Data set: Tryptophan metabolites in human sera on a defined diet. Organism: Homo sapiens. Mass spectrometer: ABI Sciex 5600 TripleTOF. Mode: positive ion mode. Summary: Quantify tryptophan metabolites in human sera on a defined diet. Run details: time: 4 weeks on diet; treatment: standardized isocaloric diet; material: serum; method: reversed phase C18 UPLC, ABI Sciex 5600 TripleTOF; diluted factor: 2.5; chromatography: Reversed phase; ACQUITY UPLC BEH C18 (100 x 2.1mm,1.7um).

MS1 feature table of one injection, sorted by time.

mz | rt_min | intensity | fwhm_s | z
485.372 | 15.79 | 8.2e3 | 9 | 1
449.205 | 15.79 | 8.0e3 | 11 | 1
376.364 | 15.79 | 2.3e3 | 12 | -
336.367 | 15.79 | 1.6e3 | 9 | -
56.053 | 15.87 | 2.3e3 | 11 | -
466.387 | 15.91 | 7.8e3 | 9 | -
449.425 | 15.95 | 1.5e3 | 14 | 1
366.305 | 15.95 | 1.4e3 | 7 | -
280.295 | 15.99 | 1.3e5 | 16 | -
281.299 | 15.99 | 5.0e4 | 16 | 1
263.267 | 15.99 | 2.6e4 | 16 | 1
302.281 | 15.99 | 7.4e3 | 16 | 1
245.254 | 16.02 | 7.0e3 | 28 | 1
279.414 | 16.02 | 1.5e3 | 28 | -
360.332 | 16.10 | 2.3e3 | 16 | -
338.346 | 16.10 | 1.9e3 | 9 | -
341.346 | 16.10 | 1.7e3 | 18 | 1
359.358 | 16.10 | 1.2e3 | 23 | -
310.347 | 16.14 | 1.3e4 | 14 | 1
268.294 | 16.22 | 8.3e3 | 9 | -
255.225 | 16.22 | 2.7e3 | 12 | -
255.727 | 16.22 | 1.5e3 | 7 | -
380.324 | 16.25 | 1.1e4 | 9 | 1
228.221 | 16.25 | 3.9e3 | 9 | 1
226.205 | 16.25 | 3.3e3 | 9 | -
250.206 | 16.25 | 2.7e3 | 9 | 1
221.199 | 16.25 | 2.2e3 | 9 | -
266.203 | 16.25 | 1.5e3 | 9 | -
209.177 | 16.25 | 1.4e3 | 7 | -
334.312 | 16.25 | 1.3e3 | 9 | -
303.268 | 16.37 | 8.3e3 | 7 | 1
283.296 | 16.37 | 4.2e3 | 16 | 1
265.283 | 16.41 | 2.8e3 | 21 | 1
355.327 | 16.45 | 2.8e3 | 9 | 1
435.449 | 16.45 | 1.8e3 | 12 | -
377.312 | 16.45 | 1.2e3 | 7 | -
380.323 | 16.48 | 5.7e4 | 9 | 1
200.186 | 16.48 | 1.5e4 | 9 | 1
222.171 | 16.48 | 8.6e3 | 9 | -
198.170 | 16.48 | 8.4e3 | 9 | -
